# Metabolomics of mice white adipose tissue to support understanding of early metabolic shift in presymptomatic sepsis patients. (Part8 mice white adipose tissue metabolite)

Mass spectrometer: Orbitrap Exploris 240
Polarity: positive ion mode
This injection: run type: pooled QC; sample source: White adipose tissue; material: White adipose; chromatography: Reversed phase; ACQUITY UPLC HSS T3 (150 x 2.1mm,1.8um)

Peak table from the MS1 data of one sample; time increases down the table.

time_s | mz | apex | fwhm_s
619 | 326.147 | 7.3e4 | 11
619 | 103.075 | 7.2e4 | 39
619 | 546.400 | 7.6e4 | 5
620 | 370.295 | 2.1e5 | 9
620 | 653.407 | 9.1e4 | 20
620 | 135.117 | 8.7e4 | 18
620 | 199.126 | 8.0e4 | 16
620 | 246.178 | 7.6e4 | 7
620 | 237.221 | 7.4e4 | 17
620 | 97.101 | 7.4e4 | 7
620 | 590.426 | 7.1e4 | 6
621 | 544.340 | 3.5e5 | 5
621 | 309.241 | 8.6e4 | 30
621 | 315.134 | 7.9e4 | 47
621 | 716.437 | 7.8e4 | 8
621 | 199.133 | 7.7e4 | 22
621 | 319.284 | 7.2e4 | 17
621 | 202.144 | 7.1e4 | 11
622 | 458.348 | 8.4e4 | 6
622 | 253.143 | 7.3e4 | 5
622 | 491.309 | 7.3e4 | 9
623 | 318.264 | 8.2e4 | 18
624 | 520.340 | 6.3e5 | 5
624 | 414.321 | 1.4e5 | 8
624 | 84.044 | 8.2e4 | 22
624 | 485.356 | 8.2e4 | 3
624 | 89.964 | 7.1e4 | 10
625 | 694.496 | 1.4e5 | 104
625 | 557.349 | 7.6e4 | 12
625 | 131.070 | 7.5e4 | 58
625 | 686.439 | 1.4e5 | 201
625 | 206.988 | 7.3e4 | 8
625 | 152.969 | 7.2e4 | 13
626 | 441.330 | 1.2e5 | 7
626 | 237.185 | 7.4e4 | 16
628 | 364.342 | 6.3e5 | 5
628 | 471.236 | 6.3e5 | 5
628 | 449.254 | 3.8e5 | 5
628 | 347.316 | 1.8e5 | 5
628 | 355.070 | 9.5e4 | 5
629 | 371.101 | 8.7e5 | 5
629 | 444.299 | 4.1e5 | 5
629 | 487.210 | 2.8e5 | 5
629 | 403.127 | 1.9e5 | 5
629 | 313.310 | 7.0e4 | 16
630 | 776.573 | 9.6e4 | 5
631 | 115.039 | 1.3e5 | 14
631 | 315.253 | 8.5e4 | 5
631 | 505.891 | 8.2e4 | 14
631 | 380.337 | 7.9e4 | 31
631 | 228.232 | 4.3e5 | 6
631 | 517.779 | 8.5e4 | 30
631 | 184.133 | 7.5e4 | 3
632 | 314.269 | 1.6e5 | 5
632 | 688.521 | 2.5e5 | 6
632 | 804.491 | 8.6e4 | 6
633 | 645.498 | 1.2e5 | 16
633 | 136.990 | 7.2e4 | 14
635 | 600.468 | 4.3e5 | 6
635 | 70.073 | 8.0e4 | 22
635 | 548.452 | 7.2e4 | 14
636 | 521.829 | 9.1e4 | 48
636 | 213.185 | 8.8e4 | 68
636 | 408.368 | 7.6e5 | 5
636 | 379.238 | 6.7e5 | 4
636 | 556.442 | 5.6e5 | 6
636 | 515.263 | 4.5e5 | 5
636 | 250.086 | 3.9e5 | 5
636 | 493.281 | 3.3e5 | 5
636 | 362.212 | 2.5e5 | 5
636 | 384.193 | 1.6e5 | 4
636 | 531.237 | 1.6e5 | 4
636 | 505.390 | 1.6e5 | 20
636 | 391.342 | 1.3e5 | 5
636 | 119.086 | 9.0e4 | 24
636 | 413.324 | 8.8e4 | 3
636 | 587.868 | 8.7e4 | 26
636 | 237.221 | 8.6e4 | 7
636 | 103.050 | 8.5e4 | 14
636 | 593.442 | 7.9e4 | 12
636 | 716.437 | 7.3e4 | 10
637 | 546.356 | 1.6e5 | 5
637 | 535.335 | 1.1e5 | 107
637 | 135.080 | 1.0e5 | 12
637 | 457.400 | 9.7e4 | 3
638 | 512.416 | 5.4e5 | 6
638 | 125.096 | 1.2e5 | 150
638 | 572.453 | 1.2e5 | 3
638 | 354.270 | 7.7e4 | 30
638 | 172.133 | 8.2e5 | 7
638 | 188.128 | 2.6e5 | 5
638 | 173.117 | 2.4e5 | 7
638 | 771.476 | 1.1e5 | 5
638 | 187.133 | 9.9e4 | 16
638 | 361.306 | 8.7e4 | 3
638 | 109.065 | 8.5e4 | 16
638 | 142.123 | 7.9e4 | 7
638 | 154.123 | 7.8e4 | 13
639 | 285.242 | 8.6e5 | 4
639 | 194.115 | 5.9e5 | 6
639 | 341.209 | 1.6e5 | 4
639 | 352.246 | 1.4e5 | 3
639 | 320.279 | 1.3e5 | 3
639 | 469.392 | 1.3e5 | 10
639 | 97.101 | 8.6e4 | 41
639 | 257.247 | 7.6e4 | 17
640 | 189.112 | 1.1e5 | 19
640 | 89.964 | 7.4e4 | 37
640 | 431.777 | 7.2e4 | 16
640 | 295.226 | 7.2e4 | 5
640 | 115.039 | 1.2e5 | 5
640 | 776.572 | 1.2e5 | 8
640 | 361.222 | 7.9e4 | 31
640 | 446.802 | 7.8e4 | 109
640 | 477.802 | 7.6e4 | 4
641 | 749.463 | 1.8e5 | 6
641 | 323.916 | 8.7e4 | 34
641 | 619.527 | 8.5e4 | 19
641 | 111.080 | 8.3e4 | 24
641 | 363.310 | 8.1e4 | 5
641 | 135.102 | 7.8e4 | 20
642 | 727.450 | 2.1e5 | 5
642 | 732.547 | 1.8e5 | 6
642 | 364.834 | 1.1e5 | 291
642 | 143.070 | 7.9e4 | 9
643 | 261.221 | 1.8e5 | 5
643 | 279.232 | 1.6e5 | 16
643 | 557.349 | 7.8e4 | 20
643 | 225.185 | 7.8e4 | 7
643 | 326.147 | 7.2e4 | 13
644 | 452.395 | 8.8e5 | 5
644 | 705.437 | 2.6e5 | 5
644 | 401.337 | 1.9e5 | 5
644 | 457.350 | 1.4e5 | 5
644 | 689.524 | 9.8e4 | 4
644 | 113.096 | 8.1e4 | 24
644 | 559.289 | 1.2e5 | 4
644 | 609.380 | 1.0e5 | 20
644 | 359.243 | 7.7e4 | 14
645 | 190.988 | 8.4e4 | 115
646 | 644.494 | 3.7e5 | 6
646 | 699.267 | 2.7e5 | 102
646 | 483.377 | 1.0e5 | 23
646 | 98.079 | 7.2e4 | 3
646 | 683.424 | 3.5e5 | 7
646 | 434.852 | 8.1e4 | 14
646 | 192.008 | 7.6e4 | 14
647 | 491.309 | 1.0e5 | 26
647 | 481.817 | 8.8e4 | 43
648 | 661.411 | 5.0e5 | 5
648 | 528.768 | 7.8e4 | 33
648 | 267.231 | 7.4e4 | 55
648 | 557.445 | 1.8e5 | 5
648 | 319.284 | 8.7e4 | 21
648 | 315.134 | 7.4e4 | 21
648 | 199.126 | 7.1e4 | 6
649 | 639.398 | 6.4e5 | 6
649 | 368.425 | 3.2e5 | 66
649 | 337.272 | 8.9e4 | 24
649 | 331.889 | 7.6e4 | 7
650 | 207.174 | 8.0e4 | 11
650 | 249.206 | 7.2e4 | 24
651 | 496.421 | 9.1e5 | 5
651 | 576.377 | 3.7e5 | 5
651 | 661.312 | 3.2e5 | 101
652 | 617.385 | 7.3e5 | 6
652 | 468.390 | 4.9e5 | 6
652 | 507.369 | 1.3e5 | 5
652 | 336.326 | 3.2e5 | 11
652 | 485.356 | 1.7e5 | 5
652 | 716.516 | 9.9e4 | 9
652 | 624.443 | 9.2e4 | 5
652 | 237.185 | 8.5e4 | 26
652 | 285.298 | 7.6e4 | 24
653 | 424.363 | 3.2e5 | 7
653 | 503.799 | 7.5e4 | 13
654 | 672.489 | 1.4e5 | 5
654 | 358.308 | 1.0e5 | 11
654 | 565.855 | 9.4e4 | 9
654 | 521.829 | 8.4e4 | 11
654 | 257.248 | 7.5e4 | 6
654 | 463.342 | 1.7e5 | 5
654 | 70.073 | 9.3e4 | 18
654 | 363.311 | 8.4e4 | 10
654 | 719.703 | 7.4e4 | 20
654 | 336.311 | 7.1e4 | 12
655 | 291.232 | 9.9e4 | 5
655 | 580.416 | 9.4e4 | 9
655 | 702.536 | 9.0e4 | 9
656 | 441.330 | 2.1e5 | 5
656 | 365.303 | 1.0e5 | 38
656 | 469.295 | 8.8e4 | 7
656 | 354.270 | 8.5e4 | 13
656 | 558.403 | 8.2e4 | 7
657 | 628.464 | 1.7e5 | 6
657 | 684.297 | 1.3e5 | 74
657 | 503.887 | 1.2e5 | 17
657 | 820.599 | 1.1e5 | 5
657 | 536.390 | 9.6e4 | 5
657 | 193.970 | 8.4e4 | 68
657 | 419.818 | 8.2e4 | 5
657 | 183.138 | 8.0e4 | 31
657 | 135.117 | 7.8e4 | 47
657 | 296.899 | 7.6e4 | 12
657 | 760.463 | 7.4e4 | 11
658 | 540.447 | 5.1e5 | 5
658 | 399.359 | 5.0e5 | 5
658 | 620.404 | 2.5e5 | 5
658 | 154.123 | 7.2e4 | 11
658 | 163.075 | 7.2e4 | 11
658 | 521.773 | 7.0e4 | 13
658 | 197.117 | 7.7e4 | 5
658 | 253.180 | 7.4e4 | 13
659 | 529.332 | 7.9e5 | 7
659 | 776.573 | 2.0e5 | 5
659 | 691.350 | 1.3e5 | 72
659 | 269.211 | 8.7e4 | 28
659 | 397.304 | 1.4e5 | 3
659 | 514.377 | 1.2e5 | 8
659 | 125.032 | 7.3e4 | 17
659 | 143.070 | 7.0e4 | 4
660 | 732.547 | 2.9e5 | 6
660 | 468.289 | 1.2e5 | 4
661 | 297.279 | 9.0e4 | 72
661 | 461.363 | 8.9e4 | 20
661 | 313.310 | 7.8e4 | 19
661 | 507.319 | 7.4e5 | 5
661 | 495.224 | 7.3e4 | 13
661 | 153.127 | 7.1e4 | 9
662 | 660.308 | 8.8e5 | 113
662 | 253.214 | 6.1e5 | 5
662 | 255.232 | 4.1e5 | 7
662 | 540.411 | 2.0e5 | 6
662 | 664.427 | 1.4e5 | 5
662 | 242.248 | 1.1e5 | 4
662 | 277.180 | 1.0e5 | 151
662 | 272.258 | 9.5e4 | 15
663 | 683.293 | 6.2e5 | 109
663 | 688.521 | 4.2e5 | 5
663 | 584.473 | 2.2e5 | 5
663 | 237.221 | 1.9e5 | 6
663 | 85.101 | 1.3e5 | 6
663 | 492.363 | 1.1e5 | 12
663 | 213.160 | 9.0e4 | 70
663 | 249.206 | 8.5e4 | 12
663 | 277.214 | 8.3e4 | 4
663 | 644.494 | 5.9e5 | 5
663 | 952.578 | 2.8e5 | 5
663 | 127.112 | 8.9e4 | 31
663 | 193.122 | 8.6e4 | 48
663 | 470.350 | 8.4e4 | 11
664 | 485.306 | 3.8e5 | 6
664 | 496.384 | 1.9e5 | 6
664 | 716.516 | 1.3e5 | 4
664 | 193.970 | 9.0e4 | 70
664 | 225.185 | 8.3e4 | 17
664 | 315.134 | 7.1e4 | 5
665 | 544.338 | 1.6e5 | 5
665 | 286.274 | 1.1e5 | 8
665 | 491.309 | 9.2e4 | 31
665 | 716.437 | 7.5e4 | 8
665 | 199.126 | 7.4e4 | 9
665 | 600.468 | 7.7e5 | 6
665 | 463.293 | 1.9e5 | 4
665 | 700.264 | 1.2e5 | 61
665 | 557.348 | 8.5e4 | 7
665 | 587.868 | 8.4e4 | 8
665 | 543.842 | 7.2e4 | 8
666 | 429.240 | 1.6e5 | 10
666 | 496.340 | 1.2e5 | 4
666 | 422.327 | 1.1e5 | 10
667 | 908.552 | 3.4e5 | 6
667 | 708.456 | 1.3e5 | 5
667 | 452.358 | 1.0e5 | 11
667 | 113.132 | 8.6e4 | 12
667 | 103.075 | 7.1e4 | 27
667 | 628.499 | 1.1e5 | 5
667 | 167.034 | 8.7e4 | 10
667 | 75.811 | 7.3e4 | 63
668 | 864.526 | 4.2e5 | 6
668 | 358.368 | 2.2e5 | 5
668 | 312.362 | 1.8e5 | 11
668 | 352.321 | 8.4e4 | 6
668 | 760.463 | 7.9e4 | 16
668 | 439.380 | 7.2e4 | 18
668 | 514.377 | 7.1e4 | 7
669 | 253.142 | 7.3e4 | 62
669 | 71.086 | 2.7e5 | 18
670 | 679.341 | 8.0e4 | 57
671 | 512.795 | 1.0e5 | 162
671 | 359.243 | 8.6e4 | 20
671 | 285.298 | 8.2e4 | 35
671 | 97.101 | 7.8e4 | 12
671 | 820.499 | 4.5e5 | 6
671 | 292.285 | 3.9e5 | 5
671 | 297.241 | 2.2e5 | 5
671 | 472.780 | 9.8e4 | 235
671 | 306.300 | 9.5e4 | 6
671 | 258.215 | 8.4e4 | 7
672 | 678.338 | 4.4e5 | 105
672 | 637.305 | 3.2e5 | 5
672 | 584.437 | 1.7e5 | 7
672 | 143.070 | 8.1e4 | 11
672 | 631.393 | 7.5e4 | 6
673 | 659.288 | 3.4e5 | 6
673 | 512.316 | 1.5e5 | 5
673 | 407.337 | 1.4e5 | 4
673 | 675.261 | 1.2e5 | 4
673 | 565.855 | 1.1e5 | 11
673 | 189.112 | 8.4e4 | 22
673 | 489.314 | 7.8e4 | 12
673 | 495.224 | 7.5e4 | 3
673 | 207.174 | 7.4e4 | 7
673 | 127.075 | 7.3e4 | 12
673 | 363.311 | 7.0e5 | 5
673 | 776.474 | 4.4e5 | 6
673 | 87.077 | 1.9e5 | 6
673 | 341.267 | 8.1e4 | 5
673 | 143.107 | 7.4e4 | 6
673 | 168.102 | 7.2e4 | 7
674 | 336.311 | 7.3e5 | 5
674 | 513.322 | 1.3e5 | 64
674 | 115.039 | 1.2e5 | 11
674 | 99.080 | 8.8e4 | 69
674 | 230.183 | 8.3e4 | 17
674 | 253.180 | 7.4e4 | 10
674 | 354.270 | 7.1e4 | 13
675 | 389.306 | 8.8e4 | 5
675 | 732.447 | 3.9e5 | 6
675 | 492.364 | 1.0e5 | 7
677 | 269.247 | 3.7e5 | 7
677 | 470.351 | 1.3e5 | 7
677 | 309.240 | 1.1e5 | 7
677 | 411.319 | 9.2e4 | 3
677 | 617.384 | 8.8e4 | 15
677 | 246.178 | 7.7e4 | 5
677 | 587.868 | 7.1e4 | 7
677 | 315.253 | 8.9e4 | 12
677 | 433.332 | 7.5e4 | 5
678 | 556.342 | 1.3e5 | 6
678 | 573.359 | 8.9e4 | 38
678 | 719.703 | 8.6e4 | 28
678 | 181.987 | 8.4e4 | 6
679 | 688.420 | 3.0e5 | 6
679 | 557.348 | 1.2e5 | 16
679 | 280.263 | 2.1e5 | 5
680 | 426.324 | 1.3e5 | 9
680 | 601.373 | 1.3e5 | 8
680 | 448.337 | 9.0e4 | 9
680 | 527.434 | 8.8e4 | 5
680 | 644.395 | 2.5e5 | 6
680 | 349.237 | 1.7e5 | 5
680 | 255.158 | 7.7e4 | 41
681 | 600.368 | 1.6e5 | 7
681 | 237.185 | 7.3e4 | 10
682 | 452.358 | 9.1e4 | 5
682 | 404.311 | 8.1e4 | 7
682 | 478.368 | 8.0e4 | 5
682 | 287.269 | 7.4e4 | 9
683 | 199.133 | 7.7e4 | 18
684 | 790.589 | 1.5e5 | 8
684 | 747.566 | 1.4e5 | 7
684 | 143.070 | 8.1e4 | 28
684 | 163.075 | 8.1e4 | 21
684 | 608.385 | 7.2e4 | 14
684 | 193.159 | 7.4e4 | 5
685 | 70.065 | 8.7e4 | 201
685 | 88.022 | 7.8e4 | 44
685 | 804.488 | 7.5e4 | 8
685 | 538.538 | 7.4e4 | 7
686 | 746.562 | 2.6e5 | 9
686 | 289.274 | 2.1e5 | 41
686 | 209.190 | 8.2e4 | 22
686 | 702.536 | 4.1e5 | 8
686 | 470.350 | 1.0e5 | 14
686 | 543.842 | 9.9e4 | 66
687 | 158.962 | 8.3e4 | 17
687 | 521.773 | 7.3e4 | 13
687 | 359.243 | 7.1e4 | 7
688 | 337.272 | 7.4e4 | 5
690 | 658.510 | 5.6e5 | 8
690 | 553.407 | 4.8e5 | 27
690 | 513.415 | 1.9e5 | 20
690 | 246.178 | 8.3e4 | 6
690 | 84.044 | 7.5e4 | 22
690 | 549.455 | 1.1e5 | 17
690 | 434.852 | 7.2e4 | 7
691 | 614.484 | 6.6e5 | 9
691 | 701.409 | 1.1e5 | 159
692 | 253.179 | 7.1e4 | 19
692 | 554.409 | 1.6e5 | 16
692 | 119.086 | 7.2e4 | 18
692 | 529.332 | 7.1e4 | 5
694 | 269.211 | 7.5e4 | 18
694 | 570.458 | 7.7e5 | 9
694 | 595.873 | 7.1e4 | 5
695 | 526.431 | 8.7e5 | 8
695 | 548.452 | 2.2e5 | 26
695 | 431.777 | 7.2e4 | 14
695 | 491.309 | 7.1e4 | 6
